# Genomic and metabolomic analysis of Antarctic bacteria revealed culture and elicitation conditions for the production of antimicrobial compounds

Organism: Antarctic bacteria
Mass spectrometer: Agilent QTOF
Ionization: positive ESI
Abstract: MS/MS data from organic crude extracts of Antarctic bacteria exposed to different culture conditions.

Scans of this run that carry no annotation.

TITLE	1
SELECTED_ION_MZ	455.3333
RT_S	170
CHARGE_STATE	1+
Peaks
(455.334, 1000)
(455.547, 10)

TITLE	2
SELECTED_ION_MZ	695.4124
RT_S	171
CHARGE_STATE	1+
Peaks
(103.034, 129)
(451.217, 59)
(681.669, 59)
(695.416, 1000)

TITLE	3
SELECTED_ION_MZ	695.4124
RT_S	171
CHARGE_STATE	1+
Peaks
(119.083, 106)
(120.086, 17)
(163.079, 60)
(175.141, 38)
(251.228, 47)
(253.994, 28)
(259.111, 25)
(325.305, 76)
(373.145, 8)
(417.365, 29)
(499.450, 19)
(529.484, 23)
(631.387, 10)
(695.412, 1000)

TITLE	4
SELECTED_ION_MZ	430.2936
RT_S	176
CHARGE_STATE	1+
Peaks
(99.080, 614)
(145.094, 216)
(147.122, 610)
(149.050, 382)
(151.034, 340)
(158.966, 1000)
(182.079, 555)
(215.186, 92)
(219.213, 296)
(287.300, 93)
(304.190, 240)
(311.311, 290)
(345.313, 401)
(345.352, 184)
(356.928, 106)
(398.264, 925)
(399.249, 488)
(399.285, 228)
(416.214, 66)
(427.906, 106)

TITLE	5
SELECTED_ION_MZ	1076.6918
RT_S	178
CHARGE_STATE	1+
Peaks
(332.195, 22)
(627.412, 19)
(640.340, 10)
(646.368, 18)
(683.375, 7)
(818.860, 20)
(883.606, 14)
(915.777, 9)
(919.161, 10)
(921.951, 11)
(947.417, 12)
(966.498, 10)
(996.857, 22)
(1016.864, 16)
(1047.436, 9)
(1069.992, 7)
(1072.019, 10)
(1073.685, 10)
(1076.694, 1000)

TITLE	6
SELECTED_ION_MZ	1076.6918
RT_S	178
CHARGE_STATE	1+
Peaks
(61.081, 9)
(243.216, 11)
(275.263, 20)
(564.924, 8)
(596.337, 11)
(609.069, 31)
(627.385, 12)
(696.404, 26)
(744.432, 13)
(750.494, 11)
(770.575, 14)
(830.571, 27)
(863.813, 18)
(883.595, 16)
(885.611, 9)
(914.762, 15)
(1018.819, 13)
(1023.614, 13)
(1058.656, 20)
(1060.728, 20)
(1071.069, 9)
(1072.212, 15)
(1076.690, 1000)

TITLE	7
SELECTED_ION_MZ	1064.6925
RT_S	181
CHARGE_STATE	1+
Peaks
(101.076, 29)
(105.068, 83)
(115.073, 17)
(118.082, 20)
(161.111, 27)
(246.778, 23)
(293.165, 57)
(309.115, 13)
(325.106, 44)
(372.117, 13)
(415.231, 29)
(641.390, 27)
(641.432, 13)
(661.392, 41)
(671.384, 17)
(687.626, 14)
(695.692, 24)
(699.382, 18)
(772.420, 14)
(778.477, 17)
(841.596, 20)
(863.484, 32)
(918.618, 16)
(980.535, 20)
(987.694, 14)
(1023.957, 19)
(1046.768, 14)
(1047.784, 25)
(1049.588, 21)
(1049.856, 24)
(1050.742, 13)
(1064.691, 1000)

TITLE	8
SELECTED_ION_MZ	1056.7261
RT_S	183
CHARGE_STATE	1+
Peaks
(81.079, 15)
(86.095, 27)
(201.122, 31)
(296.195, 18)
(427.306, 21)
(479.282, 22)
(578.435, 18)
(592.396, 14)
(598.344, 12)
(616.393, 15)
(643.367, 36)
(643.403, 26)
(661.392, 226)
(662.405, 58)
(663.372, 15)
(760.426, 11)
(774.440, 12)
(846.869, 11)
(856.619, 10)
(938.678, 11)
(939.632, 19)
(984.754, 25)
(1020.542, 12)
(1038.734, 28)
(1054.017, 11)
(1054.893, 11)
(1056.728, 1000)

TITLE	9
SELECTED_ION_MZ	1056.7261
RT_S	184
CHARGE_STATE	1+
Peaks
(74.094, 31)
(86.096, 53)
(93.105, 29)
(120.082, 24)
(265.146, 34)
(281.035, 24)
(427.293, 48)
(429.082, 27)
(449.230, 37)
(478.304, 24)
(479.285, 32)
(550.447, 32)
(578.460, 38)
(592.365, 37)
(593.376, 30)
(625.360, 33)
(633.369, 21)
(643.367, 95)
(644.386, 63)
(644.410, 71)
(661.389, 1000)
(662.393, 359)
(662.500, 21)
(662.756, 29)
(663.389, 110)
(743.520, 24)
(744.718, 23)
(803.462, 34)
(828.635, 29)
(884.667, 30)
(891.632, 30)
(909.659, 21)
(1038.705, 31)
(1039.686, 30)
(1039.855, 23)
(1056.732, 827)

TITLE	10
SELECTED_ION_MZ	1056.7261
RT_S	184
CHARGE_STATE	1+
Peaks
(86.094, 264)
(87.104, 69)
(107.066, 78)
(165.072, 101)
(166.083, 126)
(221.081, 111)
(241.191, 117)
(296.195, 132)
(314.201, 91)
(348.193, 86)
(368.344, 141)
(396.343, 76)
(409.281, 78)
(415.257, 71)
(465.373, 189)
(479.296, 173)
(496.312, 131)
(530.290, 69)
(548.305, 100)
(560.457, 71)
(578.435, 94)
(578.465, 74)
(579.443, 91)
(592.373, 93)
(596.465, 66)
(625.371, 178)
(626.368, 117)
(633.398, 107)
(643.375, 1000)
(644.382, 338)
(645.380, 172)
(661.390, 541)
(662.392, 308)
(774.558, 66)
(891.635, 86)
(954.615, 82)

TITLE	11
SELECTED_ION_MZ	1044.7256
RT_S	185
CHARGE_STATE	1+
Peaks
(89.933, 9)
(268.813, 21)
(362.202, 31)
(473.281, 17)
(625.427, 11)
(656.045, 19)
(830.727, 12)
(887.876, 19)
(931.666, 20)
(1044.730, 1000)

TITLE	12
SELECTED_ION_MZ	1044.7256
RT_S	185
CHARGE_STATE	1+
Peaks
(418.333, 10)
(569.347, 15)
(627.404, 12)
(731.156, 13)
(753.387, 6)
(949.963, 41)
(1000.692, 51)
(1000.732, 31)
(1030.731, 21)
(1034.711, 27)
(1039.062, 11)
(1039.340, 24)
(1044.728, 1000)

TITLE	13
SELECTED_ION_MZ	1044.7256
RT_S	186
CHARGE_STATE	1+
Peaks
(59.047, 52)
(149.131, 81)
(159.094, 58)
(220.170, 17)
(223.079, 23)
(233.152, 62)
(318.099, 16)
(332.140, 34)
(353.904, 29)
(358.244, 22)
(393.303, 107)
(409.218, 33)
(436.244, 46)
(453.241, 47)
(609.390, 14)
(645.439, 21)
(649.384, 33)
(685.516, 35)
(787.340, 22)
(887.675, 6)
(900.814, 38)
(904.522, 23)
(919.026, 48)
(931.642, 41)
(931.674, 35)
(952.981, 8)
(961.523, 21)
(984.535, 27)
(1003.558, 15)
(1042.610, 26)
(1044.734, 1000)

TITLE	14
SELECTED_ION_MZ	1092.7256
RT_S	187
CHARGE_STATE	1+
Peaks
(85.099, 15)
(428.181, 8)
(556.304, 5)
(571.351, 6)
(671.381, 15)
(755.600, 7)
(770.568, 13)
(808.693, 5)
(828.776, 6)
(972.206, 8)
(1062.702, 6)
(1092.729, 1000)

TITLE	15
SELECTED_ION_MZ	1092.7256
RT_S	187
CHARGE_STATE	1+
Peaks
(85.101, 15)
(86.102, 15)
(111.026, 10)
(169.191, 22)
(177.111, 24)
(261.147, 22)
(390.010, 8)
(562.561, 6)
(645.364, 8)
(661.371, 26)
(661.401, 19)
(671.381, 5)
(785.740, 13)
(812.398, 6)
(828.577, 15)
(838.469, 22)
(841.638, 10)
(846.580, 10)
(855.608, 6)
(867.768, 22)
(945.952, 11)
(1003.823, 11)
(1050.518, 7)
(1085.827, 7)
(1086.915, 6)
(1089.470, 6)
(1092.726, 1000)

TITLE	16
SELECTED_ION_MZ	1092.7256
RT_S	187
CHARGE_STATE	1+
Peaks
(72.076, 15)
(86.096, 25)
(132.100, 23)
(259.177, 19)
(296.160, 8)
(312.354, 14)
(318.182, 13)
(358.196, 12)
(366.198, 11)
(464.279, 21)
(465.268, 9)
(491.316, 19)
(592.365, 13)
(602.372, 31)
(613.454, 15)
(629.362, 17)
(631.430, 11)
(643.363, 10)
(645.373, 15)
(659.377, 15)
(661.393, 58)
(675.393, 13)
(700.919, 9)
(817.408, 11)
(828.617, 13)
(832.584, 23)
(846.610, 9)
(945.668, 48)
(946.673, 8)
(972.587, 15)
(978.772, 17)
(1021.726, 20)
(1086.026, 12)
(1086.641, 11)
(1089.698, 8)
(1092.724, 1000)

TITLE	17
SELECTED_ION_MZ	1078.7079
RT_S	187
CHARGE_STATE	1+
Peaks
(104.063, 18)
(429.109, 15)
(483.283, 31)
(519.066, 20)
(838.453, 8)
(902.830, 21)
(916.721, 11)
(916.812, 9)
(931.689, 21)
(1037.788, 18)
(1050.664, 12)
(1072.361, 13)
(1073.380, 12)
(1073.553, 8)
(1078.710, 1000)

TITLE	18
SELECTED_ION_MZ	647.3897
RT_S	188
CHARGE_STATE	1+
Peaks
(178.059, 272)
(259.156, 875)
(633.491, 1000)
(643.372, 228)
(645.733, 245)

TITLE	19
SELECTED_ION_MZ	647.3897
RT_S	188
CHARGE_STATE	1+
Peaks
(225.093, 138)
(277.212, 524)
(368.259, 514)
(438.442, 227)
(442.288, 98)
(547.410, 38)
(587.506, 507)
(633.309, 185)
(647.382, 1000)

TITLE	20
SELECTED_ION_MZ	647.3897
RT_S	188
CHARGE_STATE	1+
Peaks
(69.033, 1000)
(71.085, 131)
(178.058, 455)
(187.071, 190)
(193.123, 185)
(228.148, 171)
(314.273, 37)
(317.182, 433)
(336.180, 281)
(341.301, 156)
(347.235, 214)
(392.273, 387)
(403.238, 202)
(409.218, 111)
(504.820, 47)
(513.314, 521)
(563.529, 111)
(591.387, 695)
(592.380, 171)
(604.281, 171)
(647.388, 574)

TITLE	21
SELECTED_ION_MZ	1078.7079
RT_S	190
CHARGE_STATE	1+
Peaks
(548.294, 37)
(786.575, 21)
(787.556, 24)
(915.641, 16)
(943.992, 11)
(1060.863, 13)
(1061.821, 29)
(1063.812, 8)
(1072.629, 7)
(1078.708, 1000)

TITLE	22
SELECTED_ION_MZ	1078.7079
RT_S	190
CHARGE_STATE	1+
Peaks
(102.136, 22)
(197.129, 41)
(631.632, 15)
(691.421, 39)
(730.521, 12)
(821.504, 17)
(872.838, 18)
(880.750, 19)
(883.832, 9)
(888.635, 13)
(929.754, 22)
(943.992, 18)
(945.724, 9)
(969.970, 24)
(1017.539, 19)
(1019.845, 34)
(1061.791, 19)
(1065.079, 9)
(1065.649, 7)
(1067.869, 8)
(1073.390, 5)
(1074.825, 7)
(1076.398, 15)
(1076.496, 21)
(1078.708, 1000)

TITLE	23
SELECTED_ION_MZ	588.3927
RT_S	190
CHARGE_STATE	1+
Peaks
(163.108, 279)
(173.097, 111)
(189.123, 77)
(197.193, 233)
(201.131, 144)
(235.142, 154)
(265.158, 39)
(267.177, 39)
(282.191, 268)
(294.170, 58)
(306.003, 86)
(308.211, 197)
(359.256, 219)
(371.231, 74)
(373.252, 46)
(375.240, 40)
(382.217, 90)
(390.254, 456)
(439.303, 61)
(496.324, 178)
(498.315, 72)
(570.600, 88)
(584.117, 137)
(588.396, 1000)

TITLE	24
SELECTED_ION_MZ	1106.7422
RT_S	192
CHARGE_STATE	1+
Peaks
(133.155, 20)
(597.862, 6)
(661.383, 16)
(705.477, 16)
(842.621, 6)
(1095.322, 9)
(1100.581, 5)
(1101.503, 13)
(1101.636, 5)
(1101.763, 10)
(1103.773, 6)
(1106.744, 1000)

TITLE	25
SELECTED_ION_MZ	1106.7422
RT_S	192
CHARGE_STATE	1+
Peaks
(147.986, 10)
(154.088, 8)
(467.268, 10)
(502.283, 20)
(511.259, 12)
(661.384, 19)
(838.430, 7)
(959.679, 23)
(1043.186, 12)
(1062.724, 7)
(1078.928, 10)
(1100.179, 14)
(1100.466, 11)
(1106.745, 1000)

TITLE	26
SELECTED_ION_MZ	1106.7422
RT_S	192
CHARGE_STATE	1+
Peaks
(73.067, 42)
(195.015, 14)
(366.198, 19)
(433.282, 31)
(447.276, 9)
(455.430, 12)
(474.253, 11)
(519.421, 8)
(633.388, 14)
(634.531, 6)
(643.379, 59)
(647.721, 10)
(661.380, 23)
(683.602, 8)
(745.578, 6)
(842.580, 10)
(913.691, 15)
(959.667, 12)
(959.742, 10)
(960.663, 19)
(1031.819, 10)
(1062.737, 5)
(1063.726, 20)
(1099.824, 7)
(1101.200, 7)
(1106.746, 1000)

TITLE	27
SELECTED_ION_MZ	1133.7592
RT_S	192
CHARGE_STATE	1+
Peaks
(227.103, 7)
(232.113, 7)
(311.176, 13)
(380.214, 15)
(472.282, 9)
(480.274, 12)
(554.202, 9)
(571.312, 19)
(644.367, 18)
(660.241, 7)
(661.389, 21)
(684.394, 8)
(685.367, 25)
(821.446, 8)
(839.472, 8)
(841.617, 5)
(886.632, 22)
(887.623, 32)
(987.718, 19)
(1090.464, 14)
(1127.227, 8)
(1127.517, 6)
(1133.760, 1000)

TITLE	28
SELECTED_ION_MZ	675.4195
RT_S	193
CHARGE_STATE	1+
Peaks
(86.095, 70)
(89.063, 18)
(90.066, 31)
(111.042, 48)
(139.077, 9)
(163.147, 32)
(173.127, 65)
(263.124, 81)
(285.113, 23)
(296.255, 36)
(341.300, 24)
(351.151, 25)
(353.148, 15)
(362.298, 42)
(381.291, 7)
(387.183, 23)
(391.186, 20)
(535.942, 13)
(541.337, 17)
(545.300, 7)
(575.382, 14)
(617.561, 29)
(619.389, 6)
(672.268, 6)
(675.423, 1000)

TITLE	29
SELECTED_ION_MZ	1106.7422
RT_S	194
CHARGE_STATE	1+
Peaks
(103.119, 8)
(113.127, 5)
(860.622, 6)
(1092.028, 9)
(1100.524, 6)
(1101.350, 7)
(1106.747, 1000)

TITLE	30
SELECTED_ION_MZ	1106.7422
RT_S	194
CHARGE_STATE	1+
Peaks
(465.239, 9)
(495.899, 5)
(611.365, 9)
(661.378, 35)
(663.008, 10)
(691.413, 8)
(792.627, 7)
(838.454, 7)
(860.604, 6)
(919.995, 20)
(959.665, 7)
(1099.893, 7)
(1100.708, 9)
(1104.278, 6)
(1106.744, 1000)

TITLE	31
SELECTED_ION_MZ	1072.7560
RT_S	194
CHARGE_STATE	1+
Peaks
(157.021, 43)
(217.189, 15)
(637.844, 12)
(798.554, 7)
(838.601, 8)
(909.459, 12)
(1028.226, 12)
(1054.950, 10)
(1066.064, 13)
(1066.143, 14)
(1066.267, 14)
(1066.832, 15)
(1066.969, 5)
(1072.755, 1000)

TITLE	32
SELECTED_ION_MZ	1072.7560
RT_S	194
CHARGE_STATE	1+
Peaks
(170.189, 31)
(214.973, 6)
(408.205, 31)
(445.318, 16)
(830.719, 21)
(915.660, 19)
(959.647, 8)
(1030.343, 17)
(1059.739, 16)
(1067.103, 13)
(1068.201, 9)
(1072.758, 1000)

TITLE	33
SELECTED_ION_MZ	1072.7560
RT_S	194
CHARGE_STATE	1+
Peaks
(127.035, 45)
(600.328, 14)
(609.388, 37)
(713.556, 31)
(717.596, 16)
(727.378, 29)
(783.474, 13)
(910.796, 35)
(913.656, 9)
(913.730, 57)
(913.786, 17)
(914.890, 27)
(918.711, 27)
(959.654, 21)
(959.710, 28)
(1067.046, 12)
(1072.759, 1000)

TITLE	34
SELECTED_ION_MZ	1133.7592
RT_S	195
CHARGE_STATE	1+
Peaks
(152.039, 16)
(627.344, 16)
(627.396, 11)
(914.628, 8)
(1023.573, 31)
(1027.689, 17)
(1061.969, 26)
(1105.760, 15)
(1128.877, 9)
(1129.424, 8)
(1130.876, 11)
(1131.089, 12)
(1131.132, 8)
(1133.761, 1000)

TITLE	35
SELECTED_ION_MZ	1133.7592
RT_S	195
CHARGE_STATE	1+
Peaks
(238.750, 6)
(653.489, 8)
(661.390, 19)
(768.558, 9)
(821.437, 21)
(839.462, 16)
(956.727, 20)
(1119.301, 8)
(1126.404, 18)
(1130.631, 12)
(1133.764, 1000)

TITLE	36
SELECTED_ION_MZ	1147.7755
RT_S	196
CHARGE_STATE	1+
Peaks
(320.293, 9)
(354.358, 8)
(437.226, 7)
(446.684, 11)
(546.302, 12)
(612.333, 24)
(854.618, 13)
(903.467, 7)
(1139.216, 10)
(1147.779, 1000)

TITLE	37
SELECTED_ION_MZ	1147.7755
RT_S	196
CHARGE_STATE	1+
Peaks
(390.193, 7)
(419.260, 11)
(477.218, 6)
(491.296, 21)
(606.385, 10)
(661.384, 7)
(760.408, 36)
(818.615, 6)
(821.482, 7)
(954.701, 7)
(958.594, 11)
(1000.685, 5)
(1001.743, 9)
(1020.621, 6)
(1140.501, 10)
(1147.780, 1000)

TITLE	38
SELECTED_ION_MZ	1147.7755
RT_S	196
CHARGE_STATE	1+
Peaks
(261.268, 5)
(318.227, 9)
(393.226, 7)
(433.235, 13)
(457.237, 9)
(501.248, 15)
(573.587, 13)
(617.374, 14)
(627.335, 7)
(641.523, 13)
(661.386, 15)
(662.634, 7)
(671.386, 16)
(825.575, 5)
(839.502, 5)
(850.508, 8)
(855.629, 8)
(901.472, 11)
(901.624, 7)
(953.719, 11)
(956.685, 6)
(980.710, 10)
(985.827, 7)
(999.686, 13)
(1000.701, 7)
(1103.738, 10)
(1140.816, 8)
(1141.414, 9)
(1142.137, 5)
(1147.781, 1000)

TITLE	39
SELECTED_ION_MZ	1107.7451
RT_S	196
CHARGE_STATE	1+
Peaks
(596.386, 11)
(661.397, 15)
(662.384, 7)
(1015.566, 7)
(1015.623, 6)
(1101.247, 11)
(1107.746, 1000)

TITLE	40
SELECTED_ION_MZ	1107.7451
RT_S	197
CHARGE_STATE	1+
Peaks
(158.960, 23)
(286.130, 15)
(324.186, 39)
(348.195, 12)
(492.282, 15)
(517.304, 18)
(519.405, 19)
(532.282, 12)
(592.313, 17)
(600.492, 13)
(606.402, 9)
(614.346, 24)
(625.373, 25)
(643.375, 20)
(643.399, 15)
(644.401, 11)
(656.410, 13)
(661.392, 44)
(667.940, 11)
(692.395, 16)
(695.694, 19)
(760.704, 9)
(771.565, 17)
(817.626, 10)
(839.444, 18)
(842.592, 13)
(852.627, 11)
(914.656, 10)
(942.678, 18)
(945.718, 16)
(946.708, 12)
(960.646, 24)
(1063.717, 14)
(1065.196, 14)
(1079.769, 11)
(1107.745, 1000)
